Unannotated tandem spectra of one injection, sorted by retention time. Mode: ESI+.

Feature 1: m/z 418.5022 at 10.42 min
98.9752 = 8; 293.1749 = 3; 362.1854 = 14; 376.4558 = 100; 377.4549 = 20; 397.2026 = 3

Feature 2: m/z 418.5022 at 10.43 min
140.0767 = 3; 359.3929 = 93; 360.1847 = 7; 362.2021 = 19; 376.3961 = 47; 377.3619 = 100;
378.0279 = 3; 400.3441 = 13; 401.2850 = 5

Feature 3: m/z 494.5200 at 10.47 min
116.9753 = 4; 132.0066 = 5; 134.0020 = 15; 156.0067 = 3; 158.0021 = 10; 173.0333 = 32;
174.0380 = 6; 175.0285 = 100; 435.4724 = 4; 436.4668 = 11

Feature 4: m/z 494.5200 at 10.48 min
116.9400 = 11; 133.9863 = 12; 156.0413 = 4; 158.0161 = 11; 173.0098 = 34; 174.0068 = 12;
175.0212 = 100; 176.0134 = 3; 436.4992 = 40; 476.3705 = 6

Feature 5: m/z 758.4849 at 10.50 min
106.9768 = 52; 149.0451 = 69; 221.0822 = 64; 281.0493 = 100; 299.0605 = 77; 341.0154 = 69;
355.0736 = 59; 415.0288 = 57; 575.2086 = 60; 719.5155 = 55

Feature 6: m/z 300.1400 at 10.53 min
229.9036 = 15; 240.2013 = 30; 243.1303 = 10; 258.1636 = 69; 258.9037 = 68; 283.3416 = 100

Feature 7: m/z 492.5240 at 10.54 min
172.9773 = 93; 338.4062 = 16; 411.1443 = 40; 433.2731 = 17; 434.5077 = 55; 447.0721 = 23;
474.4131 = 100; 475.3474 = 46; 482.6970 = 13; 484.2854 = 30

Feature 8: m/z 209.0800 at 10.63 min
149.0166 = 100; 167.0164 = 49; 191.0166 = 91

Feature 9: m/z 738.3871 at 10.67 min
520.2307 = 35; 548.2288 = 52; 653.2343 = 34; 655.5615 = 26; 656.4941 = 30; 677.4342 = 22;
678.2451 = 70; 680.3841 = 44; 720.3395 = 94; 721.4968 = 100

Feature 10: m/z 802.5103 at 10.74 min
717.2340 = 42; 717.9991 = 44; 720.4930 = 66; 742.4257 = 52; 743.5276 = 94; 744.8513 = 66;
784.7827 = 81; 785.6422 = 85; 791.9651 = 35; 802.5190 = 100

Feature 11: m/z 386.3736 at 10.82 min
300.8671 = 31; 305.0512 = 22; 325.3601 = 31; 326.1328 = 75; 327.0639 = 30; 328.3173 = 61;
345.2720 = 35; 368.4111 = 74; 369.2679 = 100; 386.3737 = 81

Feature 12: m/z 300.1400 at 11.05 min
168.0878 = 7; 201.2534 = 6; 214.9357 = 18; 217.0645 = 3; 239.0158 = 8; 239.8976 = 23;
243.9611 = 8; 256.2232 = 5; 277.3020 = 9; 283.2991 = 100

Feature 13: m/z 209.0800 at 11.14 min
148.9900 = 100; 166.9821 = 48; 190.9797 = 83

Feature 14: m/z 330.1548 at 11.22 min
123.0195 = 10; 145.0997 = 21; 186.1537 = 48; 187.1928 = 10; 197.2198 = 10; 255.2349 = 11;
272.1823 = 26; 311.3020 = 47; 312.3292 = 100; 313.2885 = 21

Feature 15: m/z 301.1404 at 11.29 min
145.1808 = 26; 171.1307 = 55; 189.1064 = 15; 217.1604 = 12; 233.1686 = 11; 240.2682 = 100;
241.0501 = 39; 245.2242 = 33; 283.0094 = 51; 284.1490 = 14

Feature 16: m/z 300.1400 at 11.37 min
168.0692 = 5; 199.1409 = 5; 231.2365 = 6; 240.0206 = 14; 241.8488 = 22; 256.1661 = 9;
265.2334 = 5; 275.2389 = 8; 282.1921 = 75; 283.2328 = 100

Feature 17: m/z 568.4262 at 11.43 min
187.1145 = 3; 320.2219 = 5; 338.2404 = 32; 429.3042 = 5; 430.3716 = 8; 458.2682 = 4;
476.3055 = 100; 510.2618 = 4; 550.4877 = 12; 551.4180 = 14

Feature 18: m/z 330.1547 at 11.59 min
145.1044 = 12; 186.0581 = 21; 258.0976 = 2; 330.1553 = 100

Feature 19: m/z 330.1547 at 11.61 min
145.1499 = 23; 186.1330 = 100; 258.1717 = 18; 268.3194 = 20; 269.2410 = 23; 271.0927 = 20;
272.1620 = 52; 311.1660 = 44; 312.2943 = 71; 313.2532 = 23

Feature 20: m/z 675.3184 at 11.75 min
323.0879 = 47; 469.2384 = 51; 593.0628 = 36; 601.2451 = 57; 615.2418 = 68; 617.4119 = 34;
639.3163 = 44; 645.2705 = 100; 657.4517 = 93; 658.4427 = 69

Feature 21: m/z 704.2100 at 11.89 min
371.0882 = 19; 373.1689 = 26; 429.1349 = 22; 431.1404 = 45; 445.1646 = 31; 447.0889 = 51;
621.5039 = 19; 669.1642 = 100; 686.5910 = 26; 695.3615 = 58

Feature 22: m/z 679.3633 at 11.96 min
309.1225 = 7; 525.3536 = 17; 535.4565 = 7; 613.9880 = 7; 619.2681 = 16; 621.4841 = 14;
643.4932 = 8; 661.5199 = 69; 662.4798 = 100; 666.7685 = 12

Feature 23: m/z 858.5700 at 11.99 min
578.2646 = 48; 643.4838 = 41; 776.2629 = 45; 798.5038 = 65; 799.7053 = 22; 814.0928 = 25;
815.3031 = 20; 838.7936 = 46; 840.5189 = 68; 841.4822 = 100

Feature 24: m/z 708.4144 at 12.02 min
183.9479 = 8; 255.2160 = 7; 475.2023 = 6; 621.4011 = 38; 622.4081 = 100; 644.5645 = 4;
648.4815 = 7; 689.8295 = 8; 690.6053 = 16; 691.5812 = 11

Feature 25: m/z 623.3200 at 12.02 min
147.1170 = 11; 148.1204 = 5; 244.9977 = 10; 295.1098 = 5; 377.0917 = 9; 378.0953 = 8;
433.1548 = 58; 434.1577 = 87; 435.1603 = 12; 623.3176 = 100

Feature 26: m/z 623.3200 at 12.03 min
272.2969 = 12; 336.2196 = 12; 433.2430 = 42; 434.2184 = 66; 435.2081 = 11; 509.2567 = 12;
510.2655 = 39; 565.3610 = 15; 566.3326 = 100; 567.3029 = 30

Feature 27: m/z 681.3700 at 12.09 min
563.1653 = 4; 599.2271 = 6; 620.3217 = 5; 621.3761 = 30; 622.3159 = 100; 623.4504 = 5;
639.3685 = 18; 663.5919 = 7; 664.4686 = 4; 672.9625 = 17

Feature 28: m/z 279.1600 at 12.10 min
149.0348 = 24; 159.0782 = 2; 167.0544 = 12; 187.1425 = 4; 193.0555 = 2; 205.0392 = 100;
215.1116 = 21; 223.0117 = 46; 225.1803 = 4; 261.2887 = 3

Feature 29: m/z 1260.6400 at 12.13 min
639.3204 = 9; 640.4205 = 9; 774.6387 = 14; 793.6118 = 5; 945.5569 = 7; 950.3860 = 80;
950.9951 = 100; 952.3624 = 6; 1240.7222 = 5; 1242.6044 = 9

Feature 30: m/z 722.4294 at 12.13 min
335.3388 = 4; 621.4548 = 8; 640.3675 = 6; 659.2757 = 6; 662.6027 = 4; 681.2685 = 4;
686.5297 = 6; 704.1756 = 9; 705.4996 = 100; 722.4215 = 48

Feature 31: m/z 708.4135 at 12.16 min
409.1018 = 7; 429.2311 = 7; 553.5723 = 7; 577.5970 = 10; 611.5749 = 7; 621.3202 = 59;
622.3724 = 100; 648.4442 = 20; 690.3834 = 17; 691.6578 = 27

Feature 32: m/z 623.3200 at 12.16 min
147.1167 = 7; 148.1201 = 4; 244.9974 = 7; 295.1098 = 3; 377.0919 = 6; 378.0948 = 5;
433.1541 = 41; 434.1572 = 61; 435.1598 = 12; 623.3170 = 100

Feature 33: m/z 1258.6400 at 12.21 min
637.5256 = 15; 638.5245 = 18; 761.5015 = 15; 1092.8885 = 17; 1173.2644 = 57; 1184.6261 = 20;
1200.5973 = 33; 1203.9397 = 16; 1240.5557 = 100; 1241.8524 = 21

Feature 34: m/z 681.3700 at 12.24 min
262.2497 = 19; 500.5380 = 18; 547.1444 = 16; 599.3624 = 27; 621.3087 = 40; 622.3895 = 57;
639.3532 = 20; 662.6008 = 13; 663.5037 = 43; 673.0656 = 100

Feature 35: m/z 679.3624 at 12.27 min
353.1871 = 6; 359.1982 = 6; 494.3036 = 9; 597.1407 = 7; 619.4299 = 14; 623.5283 = 8;
633.5989 = 6; 660.8142 = 9; 661.5488 = 73; 662.6139 = 100

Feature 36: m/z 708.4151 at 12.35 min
623.3459 = 34; 625.5299 = 16; 626.3811 = 24; 647.2716 = 24; 648.5279 = 32; 649.4468 = 16;
650.5187 = 33; 673.5825 = 17; 690.5052 = 41; 691.5264 = 100

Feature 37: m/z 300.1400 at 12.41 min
200.2563 = 13; 218.0891 = 18; 240.0195 = 22; 241.0900 = 17; 241.8481 = 21; 264.0601 = 19;
276.8971 = 15; 282.1510 = 44; 283.3437 = 100; 289.6868 = 14

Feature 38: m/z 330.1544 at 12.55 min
145.1473 = 37; 186.1507 = 78; 213.2247 = 30; 244.9874 = 24; 272.2206 = 34; 273.3418 = 27;
288.2837 = 50; 311.2224 = 39; 312.3215 = 100; 313.3773 = 26

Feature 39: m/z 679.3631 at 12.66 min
291.2669 = 3; 593.8938 = 3; 596.9268 = 4; 618.7408 = 4; 619.4755 = 12; 620.5753 = 4;
621.3807 = 10; 661.3825 = 77; 662.4570 = 100; 670.4139 = 4

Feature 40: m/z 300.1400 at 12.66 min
124.1559 = 57; 168.1462 = 48; 240.0960 = 45; 240.9706 = 37; 242.2003 = 100; 243.0355 = 48;
259.0372 = 46; 272.1696 = 23; 276.8766 = 57; 282.9344 = 63

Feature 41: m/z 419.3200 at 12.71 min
128.9538 = 3; 149.0233 = 100; 164.9195 = 4; 167.0340 = 5; 184.0738 = 5; 240.9070 = 3;
246.8791 = 2; 277.1941 = 2; 327.3017 = 2; 345.7725 = 2

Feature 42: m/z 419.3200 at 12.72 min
85.0869 = 32; 113.0970 = 4; 127.0631 = 100; 148.9904 = 11; 167.0834 = 4; 261.1002 = 6;
275.0135 = 100; 279.1843 = 5; 293.1216 = 87; 401.2706 = 8

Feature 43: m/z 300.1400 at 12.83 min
168.1440 = 30; 189.2416 = 24; 228.1292 = 11; 240.0807 = 60; 240.9628 = 12; 258.2088 = 42;
258.8440 = 57; 264.1141 = 17; 282.2126 = 50; 283.3311 = 100

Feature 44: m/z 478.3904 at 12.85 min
117.0098 = 7; 128.9533 = 13; 164.9206 = 11; 167.9936 = 100; 169.9911 = 4; 262.9824 = 6;
309.2377 = 4; 326.3019 = 4; 338.9691 = 5; 460.2303 = 16

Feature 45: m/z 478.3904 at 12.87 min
168.0221 = 11; 392.8246 = 12; 397.0132 = 28; 405.3452 = 14; 419.3851 = 17; 459.5305 = 22;
460.2961 = 100; 461.2704 = 61; 470.0553 = 24; 478.3924 = 39

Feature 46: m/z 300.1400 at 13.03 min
168.1942 = 31; 196.1934 = 20; 200.1588 = 10; 203.0617 = 41; 221.7815 = 24; 240.0530 = 62;
244.2840 = 30; 257.8318 = 29; 272.1701 = 9; 282.2354 = 100

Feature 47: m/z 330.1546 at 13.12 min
129.0713 = 30; 186.1412 = 65; 245.0139 = 54; 248.0978 = 19; 268.2282 = 60; 270.1769 = 27;
272.2298 = 36; 311.1580 = 73; 312.2903 = 100; 313.2181 = 63

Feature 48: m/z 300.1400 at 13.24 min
133.1576 = 44; 199.0812 = 43; 239.2639 = 26; 240.1842 = 69; 254.1063 = 9; 259.0828 = 17;
282.1232 = 18; 283.0887 = 100

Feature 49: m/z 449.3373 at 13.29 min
141.0766 = 30; 290.3060 = 23; 291.2479 = 24; 388.9935 = 60; 391.2517 = 28; 430.5208 = 19;
431.3167 = 100; 433.2689 = 19; 440.8625 = 22; 449.3403 = 60

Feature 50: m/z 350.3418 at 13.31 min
86.1166 = 30; 112.1438 = 6; 115.1287 = 4; 143.1808 = 6; 144.1513 = 4; 168.1603 = 5;
171.1058 = 100; 182.0801 = 4; 196.2512 = 5; 218.1040 = 82

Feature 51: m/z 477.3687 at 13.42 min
167.9193 = 10; 395.0119 = 8; 417.0201 = 21; 418.2861 = 8; 419.3672 = 12; 445.3986 = 12;
459.4187 = 40; 460.2567 = 100; 468.0354 = 9; 468.8860 = 12

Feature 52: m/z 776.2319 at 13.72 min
184.0734 = 100; 223.0636 = 21; 266.9988 = 17; 281.0513 = 41; 285.0097 = 15; 299.0623 = 15;
341.0177 = 46; 355.0700 = 88; 359.0276 = 13; 429.0869 = 10

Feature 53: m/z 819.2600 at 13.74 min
283.0124 = 100; 284.0536 = 31; 536.6168 = 32; 537.5538 = 16; 558.6351 = 31; 703.5022 = 16;
737.4644 = 24; 738.6823 = 28; 759.3159 = 22; 801.7341 = 77

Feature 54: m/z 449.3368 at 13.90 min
141.1376 = 36; 142.1305 = 34; 290.1928 = 64; 308.2200 = 38; 389.1358 = 64; 391.0807 = 37;
393.1468 = 41; 430.7803 = 50; 431.4809 = 100; 440.5196 = 55

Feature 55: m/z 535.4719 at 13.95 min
123.0925 = 6; 135.0625 = 12; 191.1805 = 13; 209.1552 = 48; 235.1604 = 7; 253.1835 = 37;
265.1842 = 7; 461.4984 = 8; 526.8907 = 5; 535.4662 = 100

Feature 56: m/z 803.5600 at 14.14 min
176.9549 = 2; 184.0731 = 27; 185.0771 = 3; 215.9907 = 3; 219.1741 = 100; 220.1776 = 89;
221.1803 = 20; 421.0052 = 3; 681.4897 = 2; 746.2489 = 3

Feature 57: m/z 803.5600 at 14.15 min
203.1238 = 7; 204.1563 = 5; 219.1650 = 100; 220.1714 = 85; 221.1476 = 19; 729.4073 = 5;
730.4741 = 12; 785.0826 = 8; 785.9454 = 15; 786.6079 = 39

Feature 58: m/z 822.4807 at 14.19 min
386.1340 = 9; 518.3205 = 4; 548.3335 = 6; 604.2939 = 100; 762.5564 = 21; 763.5411 = 33;
766.4976 = 48; 804.0977 = 4; 804.7410 = 14; 805.6392 = 6

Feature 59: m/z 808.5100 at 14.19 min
152.0070 = 23; 219.1746 = 13; 241.1568 = 13; 242.1600 = 7; 370.1741 = 55; 371.1772 = 38;
588.3417 = 18; 589.3451 = 42; 590.3480 = 9; 808.5153 = 100

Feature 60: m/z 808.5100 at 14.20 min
241.1697 = 7; 242.1714 = 4; 370.1755 = 43; 371.1651 = 31; 372.1568 = 4; 588.4096 = 42;
589.3514 = 100; 590.3069 = 18

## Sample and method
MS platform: LTQ Velos ETD
Study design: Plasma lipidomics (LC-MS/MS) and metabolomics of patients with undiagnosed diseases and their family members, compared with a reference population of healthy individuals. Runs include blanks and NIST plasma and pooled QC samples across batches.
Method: LC-MS/MS lipidomics, positive mode
Run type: pooled QC
Study: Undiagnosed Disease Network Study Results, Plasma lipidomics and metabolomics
